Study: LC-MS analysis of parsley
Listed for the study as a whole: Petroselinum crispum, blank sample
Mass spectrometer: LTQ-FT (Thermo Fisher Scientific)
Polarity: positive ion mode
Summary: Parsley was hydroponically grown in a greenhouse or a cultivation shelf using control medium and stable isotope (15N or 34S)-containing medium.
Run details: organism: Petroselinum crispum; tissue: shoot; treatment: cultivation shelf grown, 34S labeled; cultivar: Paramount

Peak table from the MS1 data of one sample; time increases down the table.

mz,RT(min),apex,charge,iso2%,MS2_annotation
813.1699,40.57,1.4e6,1,-,
645.2598,40.57,1.1e6,1,7,
340.1598,40.57,4.0e5,1,-,
305.1227,40.57,3.5e5,1,-,
662.2851,40.57,2.8e5,1,-,
571.1855,40.57,2.6e5,1,-,
499.2381,40.64,4.5e5,1,-,
496.1809,40.80,3.7e5,1,7,
434.2015,40.87,3.7e5,1,-,
455.2484,40.99,4.5e5,1,-,
474.2543,40.99,3.3e5,1,-,
502.2851,40.99,2.5e5,-,-,
495.1521,41.06,3.6e5,-,-,
373.1125,41.28,2.2e5,1,-,
553.2482,41.35,5.1e5,1,-,
611.1604,41.43,6.0e5,1,-,
550.1383,41.51,2.4e5,-,-,
363.1648,41.70,2.5e5,1,-,
599.1963,41.81,2.4e6,1,7,
455.2482,41.81,3.7e5,1,-,
711.1760,41.81,2.4e5,1,-,
344.1336,41.86,5.9e5,1,-,
653.2076,41.86,3.9e5,1,-,
327.1070,41.86,3.4e5,1,-,
401.1800,41.86,2.8e5,1,-,
473.2010,42.03,5.4e5,1,-,
456.1858,42.03,5.2e5,-,-,
609.1448,42.12,4.4e5,1,-,
413.1074,42.12,3.0e5,1,-,
611.1600,42.21,2.0e6,1,7,C27H31O16+
829.2182,42.39,2.7e5,-,-,
549.2541,42.53,1.7e6,1,6,
581.1495,42.70,3.3e5,1,-,
608.2181,42.75,4.0e5,1,-,
429.1390,42.75,3.4e5,1,-,
503.1907,42.88,2.7e6,1,6,
704.2548,42.88,5.9e5,1,10,
690.2385,42.94,1.5e7,1,10,
1210.4341,42.94,2.3e5,-,-,
734.2288,43.01,1.2e6,1,11,
471.1497,43.01,2.7e5,1,-,
841.3487,43.09,3.9e5,-,-,
697.1971,43.34,2.6e5,-,-,
721.2520,43.43,7.4e5,-,-,
395.1909,43.43,4.4e5,1,-,
479.2728,43.43,3.8e5,2,-,
503.2483,43.56,7.7e5,1,5,
371.2060,43.56,2.5e5,1,-,
499.1806,43.56,2.2e5,1,-,
734.2281,43.62,2.2e6,1,12,
720.2489,43.70,2.0e6,-,-,
722.2569,43.70,2.4e5,1,-,
345.0825,43.78,4.5e5,1,-,
677.1924,44.16,3.8e5,1,-,
694.2185,44.16,3.7e5,-,-,
682.1601,44.31,5.7e5,1,8,
465.2326,44.38,7.4e5,1,-,
787.2068,44.38,7.2e5,1,12,
389.1803,44.38,3.1e5,1,-,
505.2638,44.43,2.6e6,1,6,
373.2216,44.43,5.9e5,1,-,
813.2081,44.49,5.2e5,1,15,
764.2391,44.56,4.1e5,1,12,
433.1125,44.72,5.1e5,1,-,
783.2435,44.72,3.8e5,1,11,
695.1450,44.78,1.1e6,1,10,
853.3128,44.78,2.6e5,1,-,
817.2186,44.83,8.2e5,1,13,
825.2074,44.88,3.7e6,1,12,
413.1076,44.88,3.2e6,1,3,
430.1341,44.88,1.0e6,1,-,
845.2701,44.88,8.2e5,1,-,
661.1604,44.88,8.1e5,1,7,
497.1136,44.88,7.0e5,1,-,
842.2342,44.88,6.0e5,1,13,
249.0603,44.88,4.6e5,1,-,
1237.3092,44.88,2.7e5,-,-,
433.1702,44.93,4.8e5,-,-,
681.2233,44.93,2.4e5,-,-,
458.1651,44.93,2.3e5,1,-,
903.3135,44.97,2.3e5,1,-,
719.2022,45.02,1.0e6,1,10,
635.2542,45.02,4.7e5,1,-,
555.1553,45.02,4.6e5,1,-,
289.0916,45.02,3.7e5,-,-,
471.1494,45.07,4.9e6,1,5,
307.1021,45.07,2.1e6,1,-,
883.2489,45.07,2.0e6,1,13,
941.2915,45.07,1.3e6,1,16,
488.1762,45.07,1.2e6,1,-,
777.2443,45.07,7.9e5,1,12,
697.1597,45.07,5.9e5,1,-,
900.2770,45.07,5.4e5,1,-,
325.1127,45.07,4.2e5,1,-,
958.3182,45.07,4.0e5,1,-,
613.1978,45.07,3.9e5,1,-,
516.2078,45.07,3.5e5,1,-,
348.1286,45.07,2.9e5,-,-,
667.1499,45.12,1.4e6,1,-,
1035.2969,45.23,1.1e6,-,-,
977.2545,45.23,8.1e5,1,-,
665.2816,45.23,6.8e5,1,-,
589.1918,45.23,2.9e5,1,-,
1131.3093,45.33,1.5e6,-,-,
565.1544,45.42,3.8e7,1,7,
271.0599,45.42,1.4e6,1,-,
1129.3028,45.54,7.2e6,1,-,
1132.3139,45.54,4.7e5,-,-,
371.2062,45.66,3.8e5,1,-,
993.2871,45.77,4.9e5,1,17,
599.1969,45.82,1.1e6,1,7,
429.1388,45.82,8.7e5,1,4,
446.1653,45.82,2.4e5,1,-,
657.2594,45.86,2.3e5,1,14,
695.2920,45.99,1.0e6,1,11,
1159.3154,45.99,6.5e5,1,25,
449.1075,45.99,3.3e5,1,-,
1189.3252,46.09,1.7e6,1,23,
667.1506,46.30,3.0e5,1,-,C29H31O18+
845.4365,46.36,2.4e5,1,-,
595.1653,46.52,1.8e7,1,8,C27H31O15+
1189.3244,46.52,4.7e6,1,24,
301.0704,46.52,7.1e5,1,-,
373.2218,46.74,8.6e5,1,-,
535.1083,46.81,2.9e5,1,-,
1245.3141,46.87,2.3e5,1,36,
651.1551,46.93,7.2e6,1,9,
663.2661,46.99,3.3e5,1,-,
593.2805,47.04,3.3e5,1,-,
565.1551,47.09,6.5e5,1,7,
433.1125,47.29,2.5e6,1,4,
737.2282,47.36,4.1e5,1,-,
677.2816,47.43,5.9e5,1,-,
900.3783,47.43,4.5e5,-,-,
679.2972,47.50,3.2e6,1,9,
521.1293,47.55,3.5e5,1,-,
937.4500,47.59,2.2e6,1,-,
469.2280,47.59,1.7e6,1,5,
1119.3770,47.59,1.2e6,1,26,
339.0920,47.59,8.7e5,1,-,
486.2544,47.59,6.7e5,1,-,
807.3122,47.59,2.2e5,-,-,
1303.3141,47.63,1.3e6,1,12,
651.0260,47.78,2.8e5,-,-,
651.1541,47.85,8.7e7,1,9,
271.0601,47.85,1.4e6,1,-,
1301.3080,48.09,4.1e6,1,-,
1331.3183,48.30,1.5e6,1,28,
598.2279,48.36,1.5e7,1,8,
463.1235,48.46,5.0e5,1,-,
457.2069,48.52,7.4e5,1,-,
612.2442,48.57,2.3e5,1,-,
1361.3262,48.69,3.0e6,1,40,
681.1654,48.75,3.7e7,1,11,
301.0704,48.75,7.9e5,1,-,
551.1395,48.75,4.4e5,1,-,
429.1389,48.81,2.0e6,1,3,
446.1655,48.81,1.3e6,1,-,
857.2704,48.81,9.4e5,1,-,
677.1931,48.81,5.9e5,1,-,
393.1178,48.81,4.6e5,1,-,
474.1969,48.81,4.4e5,1,-,
497.1143,48.81,2.9e5,-,-,
659.1815,48.81,2.1e5,-,-,
1109.2998,48.88,1.2e6,1,26,
411.1284,48.88,8.7e5,1,-,
874.2968,48.88,4.7e5,1,-,
679.2972,48.94,2.4e7,1,10,
724.3544,48.94,4.4e5,1,-,
647.2709,48.94,3.5e5,1,-,
490.1948,48.94,2.3e5,-,-,
717.2516,48.94,2.3e5,1,-,
522.2230,48.99,4.0e5,1,-,
642.2182,49.04,3.9e6,1,9,
1417.3179,49.22,2.2e5,-,-,
737.1554,49.29,1.0e7,1,10,
677.2815,49.29,6.7e5,1,-,
459.2222,49.41,1.3e6,1,-,
651.1554,49.48,2.2e6,1,8,
665.2073,49.48,1.1e6,1,-,C31H37O16+
823.2292,49.56,8.8e5,1,14,
449.2379,49.70,2.5e5,-,-,
519.1125,50.03,1.5e7,1,6,
1037.2193,50.03,2.0e6,1,20,
271.0598,50.03,7.0e5,1,-,
767.1661,50.16,1.0e6,1,13,
613.2700,50.24,8.7e5,1,8,
555.2283,50.30,5.5e5,1,6,
425.0924,50.30,3.2e5,1,-,
572.2546,50.30,3.1e5,1,-,
711.1920,50.37,3.4e5,1,-,
598.2279,50.37,3.3e5,1,-,
679.1861,50.57,3.7e5,1,-,
1067.2295,50.57,2.7e5,1,-,
495.2433,50.57,2.4e5,1,-,
525.1969,50.57,2.3e5,-,-,
737.1933,50.64,8.4e5,1,11,C24H42N4O18PS+
649.2907,50.69,2.2e5,1,-,
677.2810,50.78,3.4e6,1,10,
693.2768,50.78,3.6e5,1,13,
659.2704,50.78,2.7e5,1,-,
549.1235,50.93,9.9e6,1,7,
1097.2413,50.99,1.6e6,1,21,
301.0703,50.99,4.8e5,1,-,
593.2079,50.99,2.5e5,1,-,
857.2129,51.26,3.1e5,1,-,
807.3456,51.26,2.7e5,1,-,
466.2643,51.61,3.8e5,1,-,
607.1655,51.68,1.1e6,1,8,
890.4984,51.68,3.1e5,-,-,
751.2077,51.74,3.1e6,1,13,
693.1657,51.74,8.4e5,1,-,
295.1021,51.74,2.3e5,-,-,
866.4960,51.80,9.8e5,1,-,
557.2800,51.80,9.8e5,1,-,
689.3225,51.80,7.5e5,1,-,
442.2643,51.80,7.4e5,1,-,
425.2379,51.80,5.9e5,1,-,
849.4683,51.80,4.7e5,1,-,
664.3123,51.80,3.7e5,2,-,
717.4266,51.80,3.1e5,1,-,
876.4292,51.80,2.9e5,2,-,
981.5122,51.80,2.7e5,1,-,
293.1956,51.80,2.3e5,-,-,
425.0924,51.92,5.7e5,1,-,
721.2329,52.00,1.9e6,1,9,
598.2700,52.00,2.5e5,1,-,
581.2429,52.00,2.3e5,-,-,
695.1816,52.07,2.8e6,1,9,
827.2025,52.31,8.8e5,1,14,
579.2445,52.40,2.6e5,-,-,
793.2174,52.40,2.3e5,1,-,
535.1903,52.49,4.9e5,1,-,
797.1912,52.58,1.4e6,1,13,
849.2430,52.66,2.9e5,1,-,
641.2638,52.74,3.0e5,1,-,
1021.3170,53.13,5.1e5,1,-,
635.1597,53.22,1.3e6,1,8,
509.1644,53.30,3.6e5,1,-,
479.1544,53.37,2.3e5,1,-,
575.1391,53.61,2.8e5,1,6,
655.1648,53.77,7.1e5,1,-,
807.2325,53.85,4.7e6,1,12,
625.1545,54.42,2.6e6,1,8,
309.0965,54.42,2.7e5,1,-,
951.3483,54.42,2.3e5,1,-,
661.2862,54.57,7.0e5,1,9,
837.2429,54.57,5.2e5,1,-,
619.2757,54.81,2.3e5,-,-,
528.3011,55.02,2.2e5,1,-,
559.1441,55.16,8.0e6,1,8,
395.0968,55.16,2.1e6,1,4,
1117.2807,55.16,1.6e6,1,25,
576.1706,55.16,9.8e5,1,9,
617.1860,55.16,9.6e5,1,10,
951.3499,55.16,4.7e5,1,-,
413.1076,55.16,3.5e5,1,-,
654.0900,55.16,3.3e5,-,-,
953.2411,55.16,2.6e5,1,-,
453.1390,55.16,2.6e5,1,-,
1175.3233,55.16,2.5e5,1,24,
747.2490,55.22,3.7e5,1,-,
1134.3088,55.22,2.5e5,1,28,
675.2659,55.61,2.3e5,-,-,
631.2751,55.75,3.0e5,1,-,
655.1419,55.89,3.1e5,1,-,
639.1674,55.89,2.4e5,1,-,
671.1043,55.89,2.2e5,1,-,
634.2122,55.94,1.9e6,1,-,
1250.3936,55.94,3.8e5,1,25,
644.1457,55.94,2.4e5,2,-,
617.1859,55.98,9.3e6,1,9,
453.1389,55.98,5.1e6,1,5,
471.1494,55.98,3.0e6,1,5,
1233.3665,55.98,2.2e6,1,27,
1069.3188,55.98,1.2e6,1,20,
905.2701,55.98,1.0e6,1,15,
435.1280,55.98,2.2e5,-,-,
271.0811,56.02,2.1e5,-,-,
1192.3505,56.06,4.9e5,-,-,
1175.3226,56.11,4.3e6,1,25,
847.2287,56.11,1.8e6,1,14,
1011.2762,56.11,1.7e6,1,17,
721.1976,56.11,4.5e5,1,15,
680.3008,56.21,2.4e5,-,-,
791.1927,56.29,8.2e5,-,-,
395.0967,56.33,1.2e7,-,-,
397.1022,56.33,4.8e5,-,-,
1347.3277,56.33,4.3e5,-,-,
1183.2772,56.37,9.5e5,1,-,
604.2022,56.37,5.1e5,1,-,
541.1338,56.37,4.6e5,-,-,
413.1075,56.42,4.9e6,1,4,
576.1705,56.42,2.8e6,1,8,
807.1971,56.42,2.0e6,1,12,
436.1236,56.42,7.4e5,1,-,
643.1546,56.42,2.4e5,-,-,
559.1440,56.45,1.5e7,1,7,
789.1858,56.45,6.6e6,1,-,
953.2347,56.45,3.9e6,1,17,
1117.2786,56.49,1.5e7,1,23,
396.1003,56.49,2.5e6,-,-,
1348.3317,56.53,3.1e5,-,-,
377.0862,56.53,2.8e5,-,-,
1134.3071,56.62,1.3e6,1,25,
597.1001,56.62,3.3e5,-,-,
865.1715,56.62,3.0e5,2,-,
1144.2379,56.62,2.1e5,2,-,
586.1045,56.67,2.4e5,2,-,
654.0898,56.71,3.3e5,1,20,
631.2758,56.76,5.1e5,1,-,
833.2489,56.95,1.4e6,1,13,
473.1435,56.95,1.3e6,1,6,
309.0966,56.95,3.3e5,1,-,
1191.2810,57.10,5.3e5,1,25,
651.1548,57.25,2.9e5,1,-,
857.2487,57.45,2.2e5,1,-,
305.1017,57.94,1.2e6,1,2,
309.0964,57.94,5.2e5,1,-,
473.1435,57.94,3.9e5,1,-,
490.1702,57.94,2.9e5,1,5,
962.3063,57.98,2.4e5,1,10,
735.2120,58.19,2.5e6,1,11,
663.3014,58.19,2.3e6,1,10,
559.1442,58.27,6.4e5,1,-,
661.2859,58.69,2.6e5,1,-,
801.2226,58.76,4.1e5,1,-,
645.2909,59.12,1.1e6,1,8,
559.1441,59.28,1.4e6,1,7,
395.0967,59.28,3.1e5,1,4,
576.1705,59.28,2.4e5,1,7,
645.2910,60.16,1.1e7,1,9,
613.2651,60.16,4.2e5,-,-,
1289.5761,60.16,3.2e5,1,35,
683.2463,60.16,2.3e5,1,16,
793.3834,61.45,2.6e5,1,-,
1148.6500,62.29,3.0e5,-,-,
1149.3604,62.35,2.2e5,-,-,
1112.6203,62.42,7.9e5,1,-,
1149.1291,62.42,3.2e5,-,-,
1112.1178,62.42,3.0e5,-,-,
1148.8881,62.48,3.8e5,-,-,
1112.3680,62.55,6.6e5,2,-,
1113.1199,62.55,4.7e5,-,-,
1328.6999,63.55,2.3e5,-,-,
1328.3802,63.61,2.2e5,-,-,
316.2843,63.80,2.2e5,-,-,
316.2842,64.60,9.7e5,1,-,
649.3425,65.07,7.1e5,1,8,
666.3686,65.07,2.8e5,1,9,
643.2757,65.30,5.6e5,1,-,
659.2702,65.30,2.2e5,1,-,
343.2950,65.65,2.1e5,1,-,
187.0388,66.61,3.4e5,1,-,
318.2998,66.78,5.4e5,1,-,
217.0492,67.77,6.1e5,1,-,
1337.6954,69.24,1.2e6,-,-,
1337.3823,69.24,1.2e6,-,-,
1338.0159,69.24,9.8e5,-,-,
1003.2822,69.24,2.8e5,2,-,
1092.0632,70.65,2.7e5,2,-,
1092.3151,70.69,3.5e5,1,-,
583.2543,70.96,3.0e5,1,8,
247.0597,71.20,1.1e6,1,-,
258.0393,71.20,2.6e5,1,-,
217.0492,71.50,4.1e6,1,1,
202.0258,71.50,5.1e5,1,-,
243.0522,71.50,5.0e5,1,-,
258.0757,71.50,4.7e5,1,-,
452.0642,71.50,2.3e5,2,-,
677.3723,71.65,2.2e6,1,9,
694.3984,71.65,7.1e5,1,-,
659.3622,71.65,5.8e5,1,-,
353.2678,71.65,2.6e5,1,-,
515.3200,71.65,2.3e5,1,-,
497.3096,71.65,2.2e5,-,-,
387.1797,72.38,9.8e5,1,4,
790.3783,72.38,6.7e5,1,14,
811.3072,72.38,5.9e5,1,21,
425.1356,72.38,4.5e5,1,8,
404.2061,72.38,4.2e5,1,-,
504.3156,72.81,6.6e5,1,-,
469.2785,72.87,1.4e6,1,5,
487.2892,72.87,1.3e6,1,5,
325.2367,72.87,7.5e5,1,-,
973.5710,72.87,4.9e5,1,-,
990.5991,72.87,3.1e5,1,-,
525.2450,72.92,3.1e5,1,9,
509.2714,72.92,2.6e5,-,-,
995.5516,72.92,2.3e5,-,-,
677.3729,73.08,2.5e5,1,-,
253.0854,73.14,1.8e7,1,2,
505.1630,73.14,9.0e5,1,-,
599.4076,73.31,2.6e6,1,11,
476.2761,73.53,2.2e5,1,-,
615.4035,73.78,3.9e5,1,10,
259.1802,73.92,5.0e5,1,-,
476.2763,74.81,4.9e5,1,-,
317.1015,75.08,6.5e5,1,-,
641.2591,75.15,2.5e5,1,-,
